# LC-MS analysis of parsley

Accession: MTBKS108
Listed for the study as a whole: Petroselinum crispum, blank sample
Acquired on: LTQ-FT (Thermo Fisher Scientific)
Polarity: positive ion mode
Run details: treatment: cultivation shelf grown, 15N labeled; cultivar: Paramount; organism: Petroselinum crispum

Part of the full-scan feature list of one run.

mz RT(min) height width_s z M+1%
321.0815 30.75 6.1e4 9 1 11
451.1210 30.75 3.7e4 16 1 18
751.2500 30.75 3.6e4 11 1 19
413.2015 30.78 8.5e4 14 1 19
319.1362 30.93 4.7e4 18 1 12
610.3277 30.96 1.2e5 14 1 25
335.1101 30.96 1.1e5 21 - -
631.2568 30.96 7.7e4 12 1 27
593.3012 30.96 4.8e4 10 1 31
726.3388 30.99 7.4e4 23 1 33
709.3122 30.99 5.6e4 16 1 24
763.2310 30.99 3.9e4 21 1 35
297.1543 31.02 6.8e4 23 1 17
321.0816 31.08 4.9e4 11 1 15
474.2542 31.20 1.1e5 13 1 19
467.1522 31.20 9.1e4 15 1 18
623.1814 31.47 3.6e4 14 1 28
411.1344 31.57 4.6e4 31 1 17
487.1991 31.94 1.2e5 31 1 19
385.1258 32.16 9.5e4 17 1 16
731.2882 32.20 9.3e4 17 1 34
347.1698 32.20 9.0e4 19 1 17
710.3593 32.20 6.1e4 15 1 37
369.1518 32.20 4.7e4 21 1 13
611.1604 32.33 9.8e4 20 1 30
419.1235 32.53 9.9e4 24 1 17
355.1153 32.53 3.7e4 14 1 17
471.2070 32.59 5.7e4 30 1 25
249.0605 32.85 3.7e4 35 - -
481.1914 32.85 3.6e4 29 1 24
291.1074 32.89 1.2e5 33 1 12
655.1844 32.89 1.1e5 31 1 27
557.1711 32.89 1.1e5 14 1 22
347.0737 32.89 8.1e4 33 1 14
497.1135 32.89 6.7e4 14 1 22
670.1402 32.89 5.1e4 14 1 33
354.1758 32.89 4.7e4 33 1 15
639.2108 32.89 4.6e4 15 1 32
539.1606 32.89 4.6e4 15 1 40
614.3193 32.89 3.6e4 10 - -
479.1029 32.89 3.6e4 14 1 28
647.2756 33.01 1.1e5 21 1 32
758.3077 33.24 7.1e4 27 1 35
609.2390 33.27 5.1e4 27 - -
614.3267 33.27 3.6e4 14 - -
614.3360 33.30 3.8e4 35 - -
471.1262 33.30 3.7e4 29 1 26
515.2018 33.30 3.5e4 16 1 30
882.3595 33.33 3.4e4 14 1 37
639.2542 33.36 8.7e4 12 1 29
675.3286 33.53 5.4e4 15 2 56
639.2178 33.56 3.4e4 21 1 30
489.1368 33.59 3.8e4 30 1 24
625.2019 33.59 3.5e4 17 1 34
595.1914 33.69 7.1e4 11 1 25
207.0912 33.72 9.3e4 11 1 11
207.0904 33.72 5.2e4 11 1 19
587.2592 33.72 4.3e4 13 1 28
614.3267 33.72 3.4e4 11 - -
557.2852 33.72 3.4e4 13 1 35
819.2597 33.75 1.1e5 11 1 36
451.1808 33.84 1.0e5 29 1 22
415.1597 33.84 4.3e4 27 1 23
614.3538 33.84 3.8e4 12 - -
653.2334 33.88 1.1e5 12 1 29
468.2074 33.88 7.1e4 32 1 22
575.2593 33.88 3.8e4 15 - -
529.2491 33.94 5.2e4 23 1 26
910.3194 33.94 4.7e4 11 - -
337.1493 33.94 4.1e4 15 1 18
552.8995 33.94 3.7e4 21 - -
893.2928 33.97 1.0e5 13 1 43
321.0815 33.97 4.4e4 15 1 13
691.1211 34.00 3.5e4 17 - -
613.1583 34.03 3.6e4 26 1 27
614.3306 34.09 4.5e4 17 - -
321.0815 34.16 3.4e4 8 - -
590.7635 34.19 3.8e4 13 2 66
447.1497 34.22 7.6e4 32 1 19
614.3431 34.22 5.2e4 15 - -
552.9108 34.22 4.7e4 13 - -
691.1321 34.22 4.4e4 24 - -
683.2759 34.25 6.6e4 17 1 36
614.3544 34.25 5.1e4 20 - -
691.1439 34.25 4.2e4 29 - -
552.9198 34.25 4.2e4 15 - -
485.1056 34.25 3.9e4 30 1 20
321.0816 34.25 3.8e4 9 - -
454.2282 34.28 4.8e4 24 1 21
614.3637 34.37 5.2e4 10 - -
691.1573 34.37 4.3e4 6 - -
552.9283 34.37 4.3e4 11 - -
775.2997 34.40 9.4e4 17 1 32
369.1755 34.40 9.4e4 19 1 22
407.1313 34.40 9.3e4 28 1 14
414.2333 34.40 9.2e4 28 1 19
790.2557 34.40 8.5e4 15 1 31
699.3435 34.40 7.9e4 12 1 37
295.1023 34.40 7.1e4 25 1 13
764.3033 34.40 6.2e4 13 2 72
759.3260 34.40 6.1e4 15 - -
580.2194 34.40 5.9e4 15 2 63
265.0918 34.40 5.6e4 15 1 11
869.3864 34.40 4.9e4 11 1 40
396.1351 34.40 3.9e4 21 1 24
1158.4241 34.40 3.7e4 15 1 52
1122.5404 34.40 3.5e4 17 1 53
1132.4724 34.40 3.5e4 12 2 77
572.2331 34.40 3.4e4 13 2 46
605.3017 34.44 7.4e4 17 1 30
737.3442 34.44 7.1e4 17 1 31
433.1704 34.44 5.2e4 30 - -
761.3024 34.44 4.8e4 23 1 52
366.2122 34.47 5.7e4 12 1 18
614.3284 34.47 3.9e4 16 - -
552.8976 34.47 3.4e4 30 - -
803.2243 34.53 4.1e4 14 1 42
453.1919 34.60 6.9e4 14 1 21
686.2864 34.60 5.0e4 12 1 30
318.1183 34.67 3.9e4 18 - -
483.2434 34.70 4.3e4 22 1 28
342.1757 34.94 1.0e5 22 1 15
325.1492 34.97 1.3e5 24 1 12
427.2173 34.97 6.8e4 14 1 21
357.1596 34.97 5.8e4 26 1 16
353.1958 34.97 4.2e4 16 1 23
614.3274 34.97 3.6e4 28 - -
406.2433 35.00 4.5e4 16 1 22
666.3178 35.00 4.1e4 18 1 28
497.2744 35.00 3.7e4 14 1 25
387.0921 35.13 4.6e4 22 1 16
367.1316 35.27 3.8e4 28 1 17
443.1396 35.43 7.4e4 22 1 20
660.2889 35.47 3.4e4 12 2 63
439.2172 35.57 3.6e4 16 1 22
399.1650 35.60 3.9e4 14 1 19
398.2019 35.63 1.2e5 17 1 15
428.2126 35.67 6.9e4 35 1 15
421.1105 35.67 5.8e4 31 1 15
778.3700 35.67 4.5e4 12 1 35
400.1813 35.70 8.1e4 30 1 17
457.1915 35.70 4.5e4 21 1 20
963.2774 35.73 1.2e5 13 1 46
543.2696 35.73 6.4e4 15 1 35
575.2958 35.79 4.2e4 13 1 25
614.3311 35.82 4.7e4 16 - -
552.8987 35.82 4.2e4 24 - -
471.2435 35.85 4.4e4 16 1 24
647.3169 35.88 8.3e4 20 1 36
476.1762 35.88 5.7e4 26 - -
485.2593 35.91 7.7e4 16 1 24
621.2438 35.91 6.6e4 14 1 30
614.3001 35.91 5.6e4 21 - -
691.0806 35.91 3.9e4 12 - -
591.1814 35.91 3.5e4 19 1 29
383.1546 35.93 5.2e4 27 - -
552.8719 35.93 5.2e4 12 - -
802.2770 35.93 4.9e4 22 1 42
670.2345 35.96 7.3e4 27 1 37
614.3168 35.99 6.1e4 14 - -
691.1032 35.99 5.3e4 35 - -
979.3090 35.99 4.8e4 25 - -
339.0919 35.99 4.0e4 10 - -
552.8877 36.02 5.3e4 14 - -
489.1603 36.02 3.5e4 27 - -
691.0897 36.04 4.8e4 25 - -
707.1278 36.04 3.5e4 20 1 37
327.1074 36.07 3.9e4 18 - -
389.2171 36.10 3.5e4 15 - -
339.0922 36.12 4.6e4 20 1 15
449.1078 36.15 3.8e4 15 1 24
552.8784 36.17 4.7e4 25 - -
502.6204 36.17 3.6e4 24 - -
614.3062 36.20 5.5e4 29 - -
365.0633 36.22 4.2e4 25 - -
828.3503 36.25 6.4e4 30 1 37
969.4403 36.30 9.0e4 25 1 45
502.2496 36.30 8.5e4 27 1 24
614.2909 36.30 4.5e4 11 - -
552.8645 36.30 3.9e4 16 - -
425.0927 36.35 6.8e4 25 1 15
516.1925 36.35 5.4e4 24 - -
499.1658 36.35 5.2e4 22 1 21
614.3166 36.41 4.0e4 10 - -
552.8858 36.41 3.9e4 12 - -
478.1756 36.47 4.4e4 9 2 45
327.1335 36.50 4.6e4 14 1 22
614.3462 36.50 3.8e4 15 - -
506.2131 36.50 3.4e4 14 1 20
516.2288 36.53 5.8e4 20 1 22
479.1184 36.56 5.5e4 17 1 25
337.1493 36.56 4.1e4 12 1 14
1281.3365 36.59 5.0e4 12 1 63
735.2757 36.61 6.1e4 10 1 43
614.3264 36.61 4.4e4 9 - -
552.8967 36.64 3.9e4 11 - -
614.3364 36.66 4.5e4 18 - -
450.1971 36.69 3.6e4 30 1 23
552.9203 36.71 4.2e4 9 - -
727.2081 36.74 9.6e4 17 1 34
533.1867 36.74 5.5e4 24 - -
614.3088 36.79 4.4e4 10 - -
552.8855 36.79 3.6e4 7 - -
691.0917 36.81 3.8e4 9 - -
381.1754 36.81 3.7e4 9 - -
433.1705 36.84 5.6e4 29 - -
577.1557 36.84 3.9e4 13 1 30
614.3279 36.86 5.3e4 7 - -
552.8963 36.86 5.1e4 7 - -
691.1146 36.86 4.5e4 6 - -
499.2385 36.86 3.5e4 12 - -
1381.3692 36.89 5.5e4 9 1 74
614.3172 36.93 4.6e4 7 - -
691.1032 36.93 4.0e4 7 - -
381.1756 36.96 5.2e4 14 1 14
485.1903 36.96 3.6e4 12 - -
694.3282 37.03 6.1e4 10 3 70
413.2018 37.03 5.4e4 13 1 20
694.1617 37.03 4.9e4 12 3 115
545.1716 37.03 4.4e4 19 1 24
480.2440 37.06 9.6e4 28 - -
833.1924 37.06 9.2e4 10 - -
832.9913 37.06 7.2e4 12 - -
833.3923 37.06 4.9e4 13 - -
832.7920 37.06 4.7e4 12 1 45
439.2175 37.06 4.2e4 13 1 30
832.5930 37.06 3.4e4 10 - -
614.3402 37.12 6.2e4 36 - -
453.1886 37.18 4.9e4 15 1 20
485.2228 37.18 4.8e4 21 1 22
691.1108 37.18 3.8e4 15 - -
882.3964 37.21 3.5e4 20 1 33
389.2170 37.24 7.2e4 15 1 27
667.2970 37.24 6.7e4 11 2 58
614.3198 37.24 4.8e4 9 - -
464.2127 37.28 3.4e4 20 1 32
441.1158 37.31 7.2e4 20 1 28
295.1023 37.31 4.7e4 20 1 17
265.0916 37.31 3.5e4 8 - -
448.2177 37.34 1.3e5 17 1 21
535.2023 37.34 1.0e5 15 1 22
667.2446 37.34 8.4e4 11 1 29
673.2707 37.34 8.2e4 15 1 31
805.3131 37.34 7.0e4 15 1 40
843.2690 37.34 5.7e4 15 1 36
631.1959 37.34 5.2e4 15 2 54
829.2714 37.34 4.9e4 17 1 42
403.1599 37.34 4.8e4 18 1 18
937.3558 37.34 4.0e4 13 1 38
832.2718 37.34 3.5e4 13 2 77
827.2951 37.34 3.5e4 15 1 38
430.1195 37.34 3.4e4 13 2 41
427.1447 37.34 3.4e4 11 - -
858.2249 37.37 6.4e4 18 1 50
555.2397 37.37 4.9e4 16 - -
265.0919 37.37 3.7e4 5 - -
614.3272 37.40 6.0e4 12 - -
538.2859 37.40 5.8e4 21 - -
552.8961 37.40 5.2e4 12 - -
940.4401 37.40 3.6e4 14 1 43
552.9085 37.43 5.2e4 18 - -
691.1325 37.43 5.1e4 27 - -
502.6396 37.43 3.6e4 17 - -
877.3667 37.46 4.7e4 12 1 41
614.3072 37.48 5.5e4 6 - -
552.8800 37.48 4.7e4 13 - -
425.1738 37.48 4.6e4 20 - -
691.0922 37.48 4.6e4 6 - -
614.3167 37.54 5.6e4 15 - -
552.8891 37.54 5.1e4 11 - -
691.1050 37.54 4.7e4 20 - -
700.1699 37.54 4.2e4 20 1 21
339.1028 37.56 1.1e5 15 1 17
1053.2690 37.56 8.9e4 12 1 45
321.0922 37.56 5.3e4 15 1 24
683.2144 37.56 5.0e4 12 1 25
821.3406 37.59 7.1e4 12 - -
691.1182 37.59 4.6e4 7 - -
693.2560 37.59 4.4e4 12 1 28
1393.3188 37.61 7.6e4 15 1 61
875.3508 37.61 5.4e4 13 1 42
465.2333 37.61 4.0e4 24 1 26
797.3407 37.65 8.6e4 12 1 36
482.2599 37.65 5.3e4 25 1 19
449.1080 37.65 3.6e4 18 1 23
309.1909 37.70 1.3e5 8 - -
453.1888 37.70 3.8e4 18 - -
614.3487 37.73 5.5e4 10 - -
552.9151 37.73 4.7e4 10 - -
691.1395 37.73 4.4e4 11 - -
458.2597 37.76 1.1e5 13 1 22
881.4596 37.76 9.5e4 10 1 44
691.1286 37.81 3.5e4 10 - -
614.3325 37.86 4.2e4 18 - -
371.2064 37.89 7.5e4 14 1 21
614.3392 37.89 3.8e4 18 - -
611.1612 37.89 3.4e4 15 1 31
691.1073 37.98 3.8e4 12 - -
727.1158 38.04 6.1e4 16 - -
614.3079 38.06 4.9e4 20 - -
552.8772 38.06 4.2e4 12 - -
691.0907 38.06 4.2e4 10 - -
614.3210 38.09 5.2e4 30 - -
479.1187 38.12 7.9e4 20 1 24
552.8871 38.12 4.6e4 18 - -
556.2394 38.14 9.4e4 26 1 27
1247.3693 38.14 4.3e4 18 1 72
1167.3998 38.17 4.6e4 13 1 65
691.0814 38.17 4.4e4 8 - -
434.2750 38.22 4.0e4 12 1 25
406.2435 38.25 8.6e4 17 1 20
698.1653 38.25 6.1e4 23 1 26
389.2171 38.25 5.4e4 28 - -
552.9044 38.25 5.3e4 10 - -
691.1227 38.25 5.0e4 14 - -
614.3312 38.31 5.9e4 17 - -
441.2250 38.34 5.5e4 19 1 22
486.2912 38.34 5.3e4 17 1 20
552.8973 38.34 4.8e4 18 - -
881.4595 38.37 1.0e5 14 1 41
479.1890 38.37 5.4e4 17 1 23
691.1091 38.37 4.2e4 9 - -
898.4872 38.37 4.0e4 14 1 38
741.2032 38.40 8.0e4 12 1 40
485.2232 38.40 4.7e4 20 1 20
549.1240 38.42 6.3e4 17 1 29
614.2949 38.42 5.4e4 9 - -
595.1660 38.45 4.3e4 17 1 28
691.0889 38.51 5.5e4 12 - -
502.6176 38.51 3.5e4 12 - -
614.3053 38.56 6.5e4 16 - -
301.0708 38.56 6.1e4 11 - -
552.8793 38.56 5.8e4 14 - -
552.8707 38.61 5.2e4 19 - -
661.3072 38.61 4.0e4 13 1 31
665.3751 38.63 8.4e4 9 1 35
552.8852 38.69 5.4e4 40 - -
691.1061 38.69 5.1e4 33 - -
458.2598 38.74 6.1e4 15 - -
327.1335 38.74 4.7e4 12 1 17
281.1595 38.74 4.2e4 14 - -
451.1578 38.74 3.7e4 10 - -
501.2180 38.80 6.6e4 16 1 18
518.2444 38.80 4.3e4 14 - -
697.1375 38.90 1.0e5 15 1 27
552.8926 38.90 4.3e4 29 - -
885.4341 38.93 6.1e4 14 1 49
207.1380 38.93 5.2e4 16 - -
387.1947 38.93 5.0e4 14 1 36
813.2095 38.93 4.4e4 18 1 27
919.3461 38.93 3.8e4 14 1 36
404.2280 38.93 3.7e4 14 1 17
790.4232 38.97 7.9e4 14 1 34
400.2178 38.97 6.6e4 16 1 21
519.2437 38.97 5.8e4 18 1 28
786.4126 38.97 5.4e4 14 1 40
614.3262 38.97 5.3e4 32 - -
425.1573 38.97 4.1e4 18 - -
550.1771 38.97 3.6e4 26 1 36
480.2441 39.00 4.6e4 20 1 18
509.2233 39.00 4.2e4 24 1 22
463.2176 39.03 1.2e5 14 1 23
631.2599 39.03 7.9e4 16 1 30
614.3123 39.03 5.6e4 24 - -
613.2493 39.03 5.0e4 18 1 29
691.0966 39.07 4.1e4 18 - -
859.3672 39.10 4.7e4 22 - -
859.1985 39.10 4.3e4 28 3 95
389.2171 39.10 3.7e4 14 - -
1031.0393 39.17 3.4e4 22 - -
565.1189 39.20 4.4e4 16 1 34
549.1239 39.24 5.1e4 16 1 33
859.0333 39.24 4.7e4 24 - -
501.1733 39.27 1.1e5 28 1 24
679.2235 39.37 7.8e4 22 1 35
614.3514 39.41 4.9e4 14 - -
552.9186 39.41 4.2e4 10 - -
691.1427 39.41 4.1e4 16 - -
511.2388 39.51 4.9e4 16 1 25
406.2434 39.58 3.5e4 14 1 18
631.2598 39.64 5.3e4 21 1 34
614.3188 39.64 3.4e4 18 - -
491.1913 39.68 9.3e4 17 1 25
447.2224 39.68 6.0e4 12 1 18
400.2178 39.71 5.0e4 13 1 19
503.1609 39.71 3.5e4 35 - -
449.2799 39.74 4.6e4 15 1 23
614.3581 39.77 4.2e4 13 - -
309.1908 39.80 4.8e4 22 1 14
614.3246 39.83 4.9e4 5 - -
552.8946 39.83 4.3e4 9 - -
691.1121 39.83 4.1e4 5 - -
413.1078 39.86 1.2e5 22 1 20
453.1801 39.86 3.6e4 18 1 19
562.1767 39.89 6.0e4 23 1 29
621.1815 39.89 5.3e4 12 1 31
614.3363 39.89 4.8e4 12 - -
552.9042 39.89 4.1e4 22 - -
691.1256 39.89 4.1e4 11 - -
521.1865 40.01 3.8e4 22 1 26
